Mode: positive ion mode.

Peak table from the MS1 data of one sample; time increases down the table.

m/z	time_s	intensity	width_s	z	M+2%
161.972	5	1.5e1	8	-	-
126.967	7	7.1e0	6	-	-
195.917	7	6.1e0	4	-	-
102.972	9	6.0e0	8	-	-
101.015	10	6.1e0	8	-	-
185.989	11	1.4e1	11	-	-
188.985	11	8.1e0	6	-	-
100.979	12	1.1e1	8	-	-
341.821	12	8.1e0	7	-	-
144.966	13	1.4e1	9	-	-
124.961	13	8.1e0	8	-	-
116.957	14	1.1e1	7	-	-
289.852	15	1.2e1	7	-	-
142.965	16	1.4e1	13	-	-
452.778	18	8.0e0	7	-	-
195.922	19	8.1e0	6	-	-
379.847	20	5.1e0	6	-	-
161.972	21	1.2e1	7	-	-
299.872	21	6.1e0	7	-	-
113.964	22	1.7e1	6	-	-
299.863	26	8.4e0	5	-	-
128.036	26	6.1e0	11	-	-
117.939	27	1.2e1	11	-	-
551.652	27	5.1e0	8	-	-
156.970	29	1.6e1	6	-	-
128.957	31	1.4e1	26	-	-
102.964	31	1.0e1	12	-	-
113.944	31	9.1e0	11	-	-
124.963	31	8.1e0	13	-	-
252.865	31	4.6e0	9	-	-
101.510	32	6.1e0	6	-	-
382.848	34	6.1e0	12	-	-
304.864	36	7.1e0	11	-	-
124.961	36	6.1e0	6	-	-
305.855	36	4.0e0	8	-	-
187.977	37	1.0e1	5	-	-
250.868	37	7.1e0	9	-	-
112.959	37	7.1e0	8	-	-
102.058	59	1.1e1	9	-	-
235.974	61	1.3e1	5	-	-
186.989	62	1.6e1	7	-	-
114.961	62	1.4e1	8	-	-
129.025	63	8.1e0	7	-	-
127.975	64	1.3e1	5	-	-
460.041	65	6.1e0	10	-	-
126.973	66	1.6e1	6	-	-
142.994	66	1.4e1	5	-	-
494.991	66	1.1e1	7	-	-
411.017	66	1.1e1	8	-	-
298.099	67	1.0e1	10	-	-
293.991	67	7.1e0	7	-	-
134.053	68	8.1e0	11	-	-
235.977	69	1.1e1	9	-	-
478.005	69	8.1e0	12	-	-
382.857	69	6.1e0	6	-	-
495.988	71	1.9e1	8	-	-
147.955	72	1.7e1	34	-	-
162.952	72	1.5e1	7	-	-
141.996	72	8.7e0	7	-	-
125.990	73	2.0e1	34	-	-
203.978	73	1.9e1	11	-	-
396.062	73	1.6e1	10	-	-
143.038	73	4.7e0	8	-	-
110.012	74	1.8e1	20	-	-
104.108	74	1.7e1	12	-	-
148.070	75	1.4e1	8	-	-
116.956	75	1.1e1	15	-	-
224.076	77	6.1e0	9	-	-
141.987	78	1.0e1	6	-	-
110.983	80	1.0e1	7	-	-
100.511	81	1.5e1	9	-	-
130.972	81	8.1e0	12	-	-
182.971	82	1.8e1	18	-	-
245.000	82	6.1e0	6	-	-
223.077	83	1.1e1	11	-	-
102.055	83	5.1e0	12	-	-
223.067	84	1.2e1	10	-	-
161.974	85	1.7e1	5	-	-
125.992	85	1.2e1	10	-	-
391.292	87	6.4e0	10	-	-
223.077	88	1.1e1	11	-	-
291.978	89	1.4e1	9	-	-
139.007	90	1.1e1	8	-	-
116.957	90	9.5e0	9	-	-
108.966	90	6.2e0	13	-	-
189.044	91	1.0e1	6	-	-
102.966	91	9.9e0	8	-	-
513.986	92	9.5e0	9	-	-
523.946	92	7.1e0	6	-	-
381.858	92	6.1e0	11	-	-
179.073	93	8.1e0	6	-	-
128.959	93	7.1e0	7	-	-
412.022	94	1.8e1	8	-	-
117.965	94	1.7e1	24	-	-
702.025	94	1.5e1	3	-	-
178.991	94	8.1e0	13	-	-
147.076	95	2.0e1	10	-	-
276.008	95	1.9e1	10	-	-
144.967	95	1.7e1	7	-	-
637.879	95	1.0e1	9	-	-
686.019	96	1.9e1	9	-	-
972.989	96	1.9e1	6	-	-
464.984	96	1.9e1	9	-	-
591.960	96	1.4e1	8	-	-
495.475	96	1.4e1	7	-	-
140.957	96	1.3e1	8	-	-
317.937	96	9.1e0	5	-	-
113.967	96	7.2e0	10	-	-
146.963	96	6.1e0	7	-	-
488.995	96	6.1e0	7	-	-
486.991	97	1.9e1	7	-	-
494.483	97	1.2e1	5	-	-
127.040	97	1.2e1	9	-	-
454.005	97	1.1e1	6	-	-
663.919	98	1.7e1	8	-	-
469.976	98	1.3e1	10	-	-
320.937	98	8.1e0	9	-	-
223.069	99	1.0e1	8	-	-
147.081	100	1.7e1	7	-	-
189.043	102	1.1e1	7	-	-
148.064	102	9.1e0	4	-	-
256.004	103	1.9e1	6	-	-
100.957	105	8.7e0	9	-	-
104.111	106	6.1e0	10	-	-
283.058	106	6.1e0	10	-	-
496.978	107	6.1e0	7	-	-
133.977	109	1.6e1	15	-	-
159.971	109	1.4e1	4	-	-
103.966	109	1.0e1	22	-	-
243.892	109	5.1e0	7	-	-
233.978	110	1.7e1	5	-	-
178.997	110	9.1e0	6	-	-
113.968	111	1.9e1	9	-	-
530.834	111	4.1e0	8	-	-
538.138	112	1.9e1	8	-	-
100.013	112	1.2e1	15	-	-
110.977	113	9.1e0	15	-	-
146.963	114	9.8e0	4	-	-
102.970	114	6.1e0	9	-	-
114.961	115	1.7e1	7	-	-
147.954	116	1.9e1	16	-	-
127.039	119	1.3e1	6	-	-
141.993	119	1.1e1	5	-	-
144.969	122	1.1e1	11	-	-
267.902	122	8.1e0	7	-	-
159.969	122	7.7e0	9	-	-
146.963	122	5.1e0	7	-	-
336.873	124	6.1e0	8	-	-
213.965	125	9.1e0	10	-	-
144.966	127	8.1e0	8	-	-
188.984	127	5.1e0	10	-	-
182.971	128	1.9e1	17	-	-
513.101	128	7.1e0	4	-	-
103.967	129	9.1e0	5	-	-
119.961	129	9.1e0	8	-	-
128.036	129	8.1e0	10	-	-
391.297	129	7.1e0	10	-	-
110.981	130	8.1e0	19	-	-
289.860	132	5.1e0	11	-	-
130.974	133	1.3e1	11	-	-
459.846	133	4.1e0	8	-	-
253.861	134	3.0e0	4	-	-
298.870	135	1.0e1	7	-	-
155.976	135	9.1e0	9	-	-
160.953	135	6.1e0	9	-	-
108.965	136	1.4e1	13	-	-
195.917	136	6.1e0	8	-	-
130.971	138	1.3e1	15	-	-
146.961	138	9.1e0	9	-	-
211.431	138	9.1e0	9	-	-
117.937	138	8.5e0	7	-	-
236.941	138	4.1e0	10	-	-
281.058	139	1.5e1	10	-	-
135.972	139	1.3e1	8	-	-
132.104	139	4.1e0	14	-	-
156.969	140	7.5e0	11	-	-
125.972	143	1.9e1	6	-	-
112.961	143	9.1e0	20	-	-
108.968	144	1.0e1	9	-	-
108.518	145	1.2e1	26	-	-
243.892	145	8.1e0	7	-	-
153.134	145	4.2e0	6	-	-
145.055	145	3.0e0	7	-	-
130.970	147	1.6e1	12	-	-
313.914	147	1.3e1	6	-	-
124.964	147	9.1e0	21	-	-
375.855	147	5.1e0	10	-	-
135.976	148	1.4e1	12	-	-
101.100	148	4.3e0	7	-	-
155.972	149	9.1e0	7	-	-
211.930	149	6.1e0	6	-	-
119.963	150	1.3e1	5	-	-
187.925	151	5.1e0	7	-	-
127.968	152	4.1e0	10	-	-
158.008	154	6.1e0	7	-	-
211.438	154	4.1e0	9	-	-
100.962	155	1.1e1	18	-	-
147.081	155	5.1e0	10	-	-
147.952	156	1.5e1	14	-	-
118.968	156	5.1e0	9	-	-
128.032	156	5.1e0	9	-	-
267.908	157	1.5e1	7	-	-
298.867	157	1.1e1	10	-	-
307.578	157	3.0e0	7	-	-
108.962	158	1.2e1	11	-	-
146.962	158	1.0e1	14	-	-
113.940	158	6.1e0	7	-	-
100.391	158	4.1e0	8	-	-
112.957	159	7.1e0	4	-	-
125.965	160	1.9e1	12	-	-
103.965	160	1.0e1	11	-	-
135.973	161	1.7e1	10	-	-
144.967	161	1.5e1	19	-	-
494.767	161	5.1e0	8	-	-
158.006	162	1.3e1	5	-	-
124.961	162	1.0e1	16	-	-
110.979	162	7.1e0	13	-	-
329.828	162	6.1e0	7	-	-
380.853	163	1.7e1	15	-	-
100.476	163	2.9e0	11	-	-
126.972	164	1.2e1	33	-	-
118.962	164	7.2e0	19	-	-
403.776	164	5.1e0	6	-	-
109.516	166	7.1e0	6	-	-
101.015	167	1.8e1	7	-	-
112.964	167	7.4e0	7	-	-
211.437	167	7.1e0	9	-	-
109.972	168	9.1e0	29	-	-
147.959	169	1.1e1	8	-	-
185.988	170	9.1e0	8	-	-
181.926	171	4.1e0	11	-	-
135.976	172	1.9e1	8	-	-
130.973	172	1.6e1	5	-	-
178.994	173	1.4e1	6	-	-
158.011	173	1.0e1	7	-	-
124.966	173	9.6e0	15	-	-
100.960	174	1.6e1	8	-	-
267.905	174	1.1e1	14	-	-
446.779	174	1.0e1	8	-	-
118.967	174	9.1e0	21	-	-
100.052	174	4.1e0	9	-	-
128.955	175	1.6e1	60	-	-
303.862	175	7.1e0	5	-	-
128.032	175	5.1e0	10	-	-
153.126	176	7.1e0	7	-	-
211.934	176	3.0e0	7	-	-
283.863	178	4.1e0	10	-	-
119.963	179	1.3e1	15	-	-
101.100	179	6.1e0	4	-	-
293.893	181	8.2e0	6	-	-
130.969	183	1.4e1	9	-	-
382.853	185	1.2e1	11	-	-
159.968	185	9.7e0	13	-	-
102.511	186	1.2e1	9	-	-
146.067	186	9.1e0	14	-	-
109.517	186	5.1e0	10	-	-
182.971	187	1.9e1	11	-	-
135.975	187	1.5e1	23	-	-
144.967	187	1.3e1	18	-	-
153.967	187	7.1e0	9	-	-
126.972	188	1.2e1	6	-	-
116.964	188	1.1e1	12	-	-
103.969	188	8.1e0	30	-	-
153.964	190	9.1e0	15	-	-
171.153	191	5.1e0	11	-	-
388.924	191	4.1e0	8	-	-
157.968	191	4.1e0	6	-	-
119.961	192	1.5e1	11	-	-
101.096	192	4.1e0	11	-	-
158.006	193	1.1e1	19	-	-
109.972	193	9.0e0	13	-	-
161.976	195	9.1e0	9	-	-
130.972	197	1.3e1	4	-	-
112.960	199	1.4e1	11	-	-
383.858	199	1.1e1	6	-	-
127.044	203	9.1e0	6	-	-
153.965	204	8.1e0	13	-	-
128.957	206	1.3e1	18	-	-
153.129	207	1.0e1	11	-	-
126.972	207	9.1e0	7	-	-
112.961	211	1.2e1	10	-	-
405.754	211	4.1e0	6	-	-
119.960	212	1.6e1	14	-	-
457.125	212	1.0e1	7	-	-
391.299	213	6.1e0	5	-	-
111.021	214	1.9e1	22	-	-
178.997	214	1.8e1	16	-	-
116.970	214	1.2e1	19	-	-
112.019	214	1.1e1	10	-	-
388.851	214	4.1e0	9	-	-
185.999	215	8.1e0	5	-	-
135.975	216	1.5e1	13	-	-
119.963	216	1.4e1	20	-	-
188.985	216	8.7e0	9	-	-
141.995	217	1.6e1	11	-	-
118.966	217	9.1e0	13	-	-
345.825	217	3.7e0	6	-	-
142.997	218	2.0e1	14	-	-
303.861	218	6.1e0	10	-	-
304.867	219	1.1e1	9	-	-
185.990	220	1.2e1	10	-	-
179.074	220	8.1e0	8	-	-
128.954	223	1.4e1	23	-	-
267.902	223	1.3e1	6	-	-
110.979	224	1.1e1	19	-	-
161.977	224	9.1e0	15	-	-
187.935	225	1.2e1	4	-	-
383.849	225	8.8e0	9	-	-
202.127	225	8.1e0	9	-	-
108.519	226	9.1e0	28	-	-
701.154	226	8.2e0	8	-	-
179.994	228	6.1e0	7	-	-
163.971	228	5.1e0	10	-	-
238.990	229	1.8e1	3	-	-
109.973	229	1.4e1	27	-	-
128.034	229	6.1e0	6	-	-
100.962	231	1.5e1	26	-	-
112.966	231	1.0e1	9	-	-
153.131	231	6.1e0	17	-	-
281.055	233	1.3e1	12	-	-
341.829	233	7.1e0	6	-	-
113.941	234	7.5e0	7	-	-
145.052	235	1.7e1	7	-	-
114.972	235	1.4e1	7	-	-
391.294	235	8.1e0	10	-	-
102.509	237	1.4e1	9	-	-
110.975	238	8.1e0	5	-	-
161.974	239	8.1e0	17	-	-
128.030	239	6.1e0	6	-	-
178.999	240	1.8e1	9	-	-
118.964	240	1.1e1	5	-	-
103.968	240	8.1e0	8	-	-
221.089	240	7.1e0	3	-	-
121.964	240	5.1e0	9	-	-
325.117	241	1.0e1	3	-	-
144.996	241	4.1e0	6	-	-
135.974	242	1.8e1	36	-	-
119.966	242	1.3e1	9	-	-
185.927	242	7.1e0	8	-	-
283.055	242	4.1e0	5	-	-
297.876	243	6.1e0	9	-	-
128.955	244	1.6e1	9	-	-
147.957	244	1.4e1	10	-	-
757.259	244	8.1e0	7	-	-
448.780	244	5.7e0	7	-	-
186.991	245	2.0e1	7	-	-
153.961	245	1.6e1	15	-	-
130.971	245	1.4e1	23	-	-
383.853	245	6.1e0	19	-	-
109.974	246	1.1e1	16	-	-
701.654	247	1.9e1	6	-	-
1470.277	248	1.0e1	5	-	-
118.967	249	1.0e1	26	-	-
763.604	249	8.1e0	5	-	-
102.509	250	9.1e0	13	-	-
110.985	251	1.0e1	11	-	-
124.960	252	7.1e0	8	-	-
185.993	253	1.1e1	8	-	-
113.944	254	7.1e0	6	-	-
267.906	256	1.5e1	6	-	-
307.088	256	9.1e0	6	-	-
126.972	258	1.5e1	10	-	-
141.993	258	1.2e1	11	-	-
181.932	258	9.3e0	15	-	-
171.153	258	6.1e0	7	-	-
158.004	259	1.6e1	8	-	-
112.018	259	1.1e1	22	-	-
124.965	259	1.0e1	5	-	-
189.940	259	8.1e0	12	-	-
130.969	260	1.4e1	8	-	-
128.953	260	1.4e1	12	-	-
243.893	261	8.1e0	7	-	-
207.070	262	1.4e1	6	-	-
116.972	262	1.2e1	6	-	-
223.068	262	7.1e0	8	-	-
151.977	262	3.0e0	6	-	-
197.433	262	3.0e0	10	-	-
445.788	263	6.1e0	6	-	-
221.099	263	4.1e0	8	-	-
119.969	264	1.4e1	7	-	-
112.962	264	1.3e1	18	-	-
109.972	264	1.2e1	13	-	-
102.509	264	1.1e1	16	-	-
188.979	264	8.1e0	13	-	-
183.932	264	6.1e0	9	-	-
153.133	264	5.1e0	9	-	-
142.966	265	1.6e1	9	-	-
147.963	265	9.9e0	14	-	-
102.011	265	8.8e0	14	-	-
1345.419	265	8.1e0	8	-	-
709.151	265	7.1e0	7	-	-
119.962	267	1.5e1	30	-	-
110.984	267	7.1e0	10	-	-
267.905	268	1.2e1	8	-	-
238.909	268	4.1e0	8	-	-
174.958	268	3.6e0	8	-	-
692.635	268	3.0e0	10	-	-
100.962	269	1.9e1	18	-	-
185.932	270	1.0e1	12	-	-
124.961	270	9.1e0	23	-	-
